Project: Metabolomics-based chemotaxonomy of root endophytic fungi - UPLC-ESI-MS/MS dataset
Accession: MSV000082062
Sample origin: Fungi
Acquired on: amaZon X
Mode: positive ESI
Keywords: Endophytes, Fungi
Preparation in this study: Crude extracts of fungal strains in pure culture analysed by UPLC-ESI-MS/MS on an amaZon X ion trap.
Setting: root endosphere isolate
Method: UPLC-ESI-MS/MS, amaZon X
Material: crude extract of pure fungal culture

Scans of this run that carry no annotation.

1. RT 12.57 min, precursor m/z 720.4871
W (below 5%): 686.485; 701.394
M (5-30%): 704.393
S (above 30% of base peak): 684.390; 685.403; 702.402; 703.431

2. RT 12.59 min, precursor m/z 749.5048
W (below 5%): 577.258
M (5-30%): 246.072; 250.059; 514.253; 525.104; 619.217; 632.333; 653.279; 654.410; 671.384; 672.387; 688.367; 689.382; 690.407; 730.504
S (above 30% of base peak): 731.369; 732.338

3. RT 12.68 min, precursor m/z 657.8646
W (below 5%): 301.204; 329.987; 330.301; 603.608
M (5-30%): 265.155; 282.193; 294.169; 300.177; 312.128; 339.133; 381.050; 399.104; 603.455; 604.571; 622.585; 638.484; 640.532
S (above 30% of base peak): 621.563; 639.505

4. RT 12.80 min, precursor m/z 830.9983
M (5-30%): 450.143; 451.178; 473.181; 475.130; 490.109; 595.183; 596.158
S (above 30% of base peak): 472.168; 474.143

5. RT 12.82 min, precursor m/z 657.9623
M (5-30%): 294.110; 300.079; 304.084; 331.210; 356.653; 357.930; 377.022; 393.241; 398.899; 400.991; 413.303; 438.054; 457.147; 482.178; 523.272; 561.053; 567.178; 573.272; 593.334; 595.397; 601.085; 603.521; 604.460; 620.272; 622.574; 635.875; 638.264; 638.458; 638.939; 640.639; 641.153
S (above 30% of base peak): 375.070; 381.083; 621.560; 639.482; 640.327

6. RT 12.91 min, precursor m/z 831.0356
W (below 5%): 595.045; 813.363
M (5-30%): 450.107; 451.158; 475.124; 748.084; 812.401
S (above 30% of base peak): 472.118; 473.116; 474.145

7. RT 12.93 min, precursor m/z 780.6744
M (5-30%): 684.428; 685.382; 704.374; 744.411; 745.456; 762.418; 763.429
S (above 30% of base peak): 702.461; 703.365

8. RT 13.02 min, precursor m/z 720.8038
M (5-30%): 686.376; 702.391; 703.367
S (above 30% of base peak): 684.431; 685.370

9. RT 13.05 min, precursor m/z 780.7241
W (below 5%): 271.959; 312.116; 365.116; 557.366; 657.320; 687.454; 763.664; 764.648; 769.868
M (5-30%): 259.997; 525.264; 565.538; 597.277; 597.455; 684.513; 685.278; 699.408; 700.173; 704.387; 719.522; 720.457; 721.347; 722.349; 738.585; 744.441; 761.697; 762.421
S (above 30% of base peak): 702.405; 703.402

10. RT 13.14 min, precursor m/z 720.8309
W (below 5%): 701.391
M (5-30%): 591.203; 592.241; 637.191; 638.068; 639.217; 686.400; 702.353; 703.276; 703.466; 704.269
S (above 30% of base peak): 684.413; 685.381

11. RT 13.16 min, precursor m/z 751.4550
W (below 5%): 497.290; 731.388
M (5-30%): 247.055; 310.106; 396.025; 454.201; 465.101; 467.079; 477.235; 496.194; 498.284; 517.191; 606.314; 622.310; 632.288; 634.311; 691.416; 709.341; 710.328; 711.303; 715.453; 715.672; 716.617; 749.561
S (above 30% of base peak): 246.082; 453.205; 466.138; 495.241; 516.306; 620.299; 621.351; 633.294; 689.415; 690.370; 733.594; 734.562

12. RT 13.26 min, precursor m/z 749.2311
W (below 5%): 631.329
M (5-30%): 396.022; 464.097; 466.103; 516.320; 606.302; 621.325; 633.359; 634.349; 690.395; 747.515
S (above 30% of base peak): 620.313; 632.307; 688.405; 689.383

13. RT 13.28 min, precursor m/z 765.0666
W (below 5%): 384.112; 424.069; 485.221; 514.178; 601.278; 746.521
M (5-30%): 380.012; 396.041; 442.063; 452.074; 464.059; 484.020; 484.189; 512.032; 540.104; 688.268; 704.390; 705.385; 707.298; 732.439; 746.266; 748.569; 763.486
S (above 30% of base peak): 706.409

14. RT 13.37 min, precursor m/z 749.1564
M (5-30%): 282.128; 395.964; 407.976; 411.086; 464.088; 466.106; 467.025; 494.072; 495.102; 498.241; 506.180; 514.227; 516.415; 517.260; 524.121; 525.160; 541.209; 584.366; 606.258; 621.241; 633.289; 634.332; 676.429; 690.407; 706.463; 712.366; 721.545; 729.439; 730.372
S (above 30% of base peak): 516.243; 620.292; 632.288; 688.371; 689.382; 709.310; 747.535

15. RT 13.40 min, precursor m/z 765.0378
M (5-30%): 261.083; 309.088; 399.053; 464.041; 512.184; 516.161; 529.110; 532.200; 533.335; 536.148; 537.272; 540.257; 575.303; 616.313; 623.427; 646.366; 668.383; 683.349; 688.264; 698.402; 705.369; 715.518; 733.378
S (above 30% of base peak): 260.029; 686.422; 687.372; 706.367; 728.341; 729.349; 730.407; 732.486; 745.547; 746.448; 747.307; 747.544; 763.457

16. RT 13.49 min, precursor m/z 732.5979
M (5-30%): 352.104; 366.000; 368.102; 369.126; 370.099; 378.028; 422.131; 440.091; 448.030; 449.085; 451.150; 504.123; 514.100; 566.294; 570.155; 574.218; 575.168; 576.185; 585.216; 588.259; 603.289; 616.313; 644.386; 645.364; 655.387; 674.301; 713.351; 714.368; 715.380
S (above 30% of base peak): 380.061; 450.095; 584.251; 602.291; 654.395; 672.371; 673.304

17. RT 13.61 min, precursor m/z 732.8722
M (5-30%): 222.960; 259.991; 336.053; 379.970; 380.972; 437.116; 450.049; 475.241; 476.119; 482.191; 511.175; 516.975; 556.159; 568.428; 574.310; 584.203; 585.276; 603.342; 617.253; 626.338; 630.305; 636.240; 647.303; 654.295; 670.428; 675.241; 702.400; 715.420; 716.365
S (above 30% of base peak): 218.109; 457.213; 602.211; 616.249; 672.397; 673.423; 714.366

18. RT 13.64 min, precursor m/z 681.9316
M (5-30%): 234.991; 267.241; 284.084; 314.022; 316.241; 337.053; 341.078; 341.372; 342.836; 382.991; 399.032; 426.147; 427.022; 453.366; 454.209; 459.865; 462.209; 465.146; 475.179; 499.084; 512.960; 595.334; 599.147; 601.314; 614.272; 619.131; 622.397; 623.460; 637.365; 662.608; 663.365; 664.303; 664.516; 664.786
S (above 30% of base peak): 414.959; 425.099

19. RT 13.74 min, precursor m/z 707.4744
M (5-30%): 218.082; 255.022; 264.951; 349.116; 384.241; 387.897; 425.296; 441.928; 455.111; 470.902; 472.085; 473.096; 487.959; 490.022; 528.274; 551.171; 561.365; 572.116; 624.224; 626.803; 646.209; 648.212; 653.307; 664.585; 672.304; 687.536; 690.444; 693.291; 693.562
S (above 30% of base peak): 453.122; 603.297; 607.246; 663.353; 688.373; 689.393; 705.475

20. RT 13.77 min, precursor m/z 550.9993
W (below 5%): 284.959; 504.275
M (5-30%): 215.990; 258.991; 275.968; 282.116; 283.076; 291.991; 297.179; 299.181; 328.925; 469.445; 477.147; 532.347
S (above 30% of base peak): 298.202

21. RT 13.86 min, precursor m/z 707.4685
M (5-30%): 218.196; 255.083; 283.115; 310.084; 412.304; 415.087; 422.991; 469.086; 470.053; 471.210; 473.178; 506.584; 525.206; 540.991; 574.210; 579.115; 602.053; 608.429; 627.419; 662.366; 663.436; 664.367; 672.492; 689.429; 693.193; 705.495
S (above 30% of base peak): 395.949; 400.209; 425.145; 607.122; 626.208; 627.212; 628.344; 663.257; 688.366; 705.364

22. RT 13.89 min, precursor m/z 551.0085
W (below 5%): 312.052; 477.115
M (5-30%): 176.960; 285.147; 293.897; 296.116; 297.178; 299.053; 299.288; 300.087; 315.959; 330.272; 338.913; 415.116; 459.428; 481.335; 489.209; 505.053; 515.084; 532.177; 535.303
S (above 30% of base peak): 298.197

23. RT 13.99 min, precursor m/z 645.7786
W (below 5%): 544.147; 562.892
M (5-30%): 237.022; 268.142; 271.929; 293.901; 334.053; 339.022; 425.022; 466.429; 474.020; 503.303; 557.521; 564.243; 566.495; 578.584; 582.178; 601.398; 603.491; 618.217; 627.364
S (above 30% of base peak): 440.936; 442.148; 545.022; 563.288; 628.461

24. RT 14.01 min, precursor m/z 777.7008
S (above 30% of base peak): 260.028; 338.022; 495.991; 519.115; 522.454; 524.178; 540.101; 543.195; 546.147; 547.053; 558.146; 589.522; 603.553; 620.427; 627.303; 629.371; 636.334; 651.275; 663.178; 690.397; 694.139; 694.439; 696.522; 715.491; 716.431; 723.272; 733.385; 734.359; 735.053; 736.491; 736.931; 744.215; 758.551; 758.810; 759.547; 761.442

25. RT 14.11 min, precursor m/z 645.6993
W (below 5%): 239.887
M (5-30%): 217.958; 235.022; 297.147; 306.991; 429.084; 433.114; 475.021; 563.902; 565.338; 628.269
S (above 30% of base peak): 200.961; 310.741; 359.991; 368.272; 448.961; 459.084; 509.459; 510.209; 535.161; 555.304; 562.907; 563.584; 600.272; 628.867

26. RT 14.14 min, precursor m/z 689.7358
M (5-30%): 220.968; 269.178; 351.836; 356.897; 367.116; 374.053; 381.012; 381.983; 396.053; 406.944; 422.092; 466.986; 468.112; 471.080; 503.272; 523.147; 559.272; 571.053; 600.419; 606.201; 608.202; 630.293; 636.428; 642.241; 644.483; 670.408
S (above 30% of base peak): 379.973; 449.087; 466.093; 604.259; 605.197; 607.265; 622.557; 653.960; 672.444; 673.418

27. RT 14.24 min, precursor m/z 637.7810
W (below 5%): 355.050
M (5-30%): 261.985; 280.178; 330.083; 392.961; 398.959; 419.053; 429.335; 534.208; 574.303; 577.208; 591.457; 611.117; 619.396; 620.661
S (above 30% of base peak): 267.739; 292.990; 311.022; 359.022; 381.053; 395.077; 554.069; 554.308; 556.197; 556.487; 593.309; 603.366; 620.209; 620.433

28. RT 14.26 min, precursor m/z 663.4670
M (5-30%): 197.896; 221.991; 335.866; 364.198; 364.928; 380.972; 394.084; 449.034; 495.006; 496.084; 502.303; 507.084; 523.334; 537.303; 549.090; 551.896; 552.119; 553.115; 557.305; 564.210; 580.155; 581.210; 582.240; 591.334; 602.209; 604.146; 631.272; 639.344; 647.710
S (above 30% of base peak): 283.080; 284.147; 551.152; 607.245; 646.410; 661.167; 661.426

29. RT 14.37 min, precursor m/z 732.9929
W (below 5%): 450.152; 615.292
M (5-30%): 448.121; 604.288; 617.308; 618.404; 674.366
S (above 30% of base peak): 616.327; 672.414; 673.361

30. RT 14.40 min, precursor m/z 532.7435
W (below 5%): 339.105
M (5-30%): 177.054; 187.066; 205.047; 265.114; 293.084; 310.148; 338.090; 486.314; 504.259
S (above 30% of base peak): 292.102; 514.241; 515.274

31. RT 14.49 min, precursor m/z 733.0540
W (below 5%): 419.971
M (5-30%): 385.113; 449.059; 450.143; 501.229; 519.172; 534.157; 590.177; 604.262; 615.286; 617.316; 653.839; 654.371; 674.407
S (above 30% of base peak): 616.277; 653.316; 672.409; 673.348

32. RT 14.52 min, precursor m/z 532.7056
W (below 5%): 264.098; 265.869; 486.323
M (5-30%): 177.110; 186.985; 205.001; 247.087; 262.993; 265.077; 266.114; 277.006; 292.282; 294.860; 308.094; 310.134; 329.084; 338.115; 339.100; 487.266; 504.451; 515.189; 515.360
S (above 30% of base peak): 292.038; 514.225

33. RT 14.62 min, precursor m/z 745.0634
W (below 5%): 739.588
M (5-30%): 607.351; 608.363; 665.335
S (above 30% of base peak): 663.390; 664.362

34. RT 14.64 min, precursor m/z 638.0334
W (below 5%): 477.049
M (5-30%): 177.034; 232.928; 310.053; 312.147; 315.051; 353.053; 355.149; 357.084; 367.205; 373.052; 377.959; 383.084; 383.990; 394.959; 397.147; 398.866; 411.083; 439.959; 443.022; 495.241; 517.209; 591.522; 620.397; 621.300
S (above 30% of base peak): 311.051; 381.144; 382.177; 412.178; 463.928; 610.274; 618.553; 619.274

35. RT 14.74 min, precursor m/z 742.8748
M (5-30%): 607.270; 608.304; 664.369
S (above 30% of base peak): 663.387

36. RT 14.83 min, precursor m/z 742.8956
M (5-30%): 607.272; 608.283
S (above 30% of base peak): 663.375; 664.351

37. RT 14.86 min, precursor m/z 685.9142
M (5-30%): 300.053; 308.051; 406.178; 451.224; 464.301; 476.272; 618.176; 631.147; 638.369; 654.272
S (above 30% of base peak): 198.991; 260.022; 269.023; 272.147; 357.053; 365.929; 368.084; 422.034; 458.991; 462.063; 468.115; 492.116; 517.146; 606.273; 607.116; 607.341; 635.303; 639.586; 640.122; 647.647; 653.353; 657.337; 667.470; 667.717; 669.470; 684.339

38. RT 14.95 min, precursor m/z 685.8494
M (5-30%): 266.834; 334.990; 373.150; 411.145; 450.132; 466.020; 502.395; 531.271; 605.217; 605.435; 616.578; 621.357; 631.273; 639.467; 650.491; 666.585
S (above 30% of base peak): 257.959; 259.053; 309.246; 378.178; 450.990; 457.126; 459.272; 485.022; 517.147; 527.492; 556.299; 571.380; 597.272; 604.146; 615.116; 640.462; 641.429; 667.370; 669.522; 684.334

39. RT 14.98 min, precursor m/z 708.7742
W (below 5%): 551.213; 609.282
M (5-30%): 607.249; 608.284; 665.365
S (above 30% of base peak): 663.391; 664.354

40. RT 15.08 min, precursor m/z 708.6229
W (below 5%): 525.263; 609.254; 665.272
M (5-30%): 607.301; 608.285; 640.395
S (above 30% of base peak): 663.382; 664.341
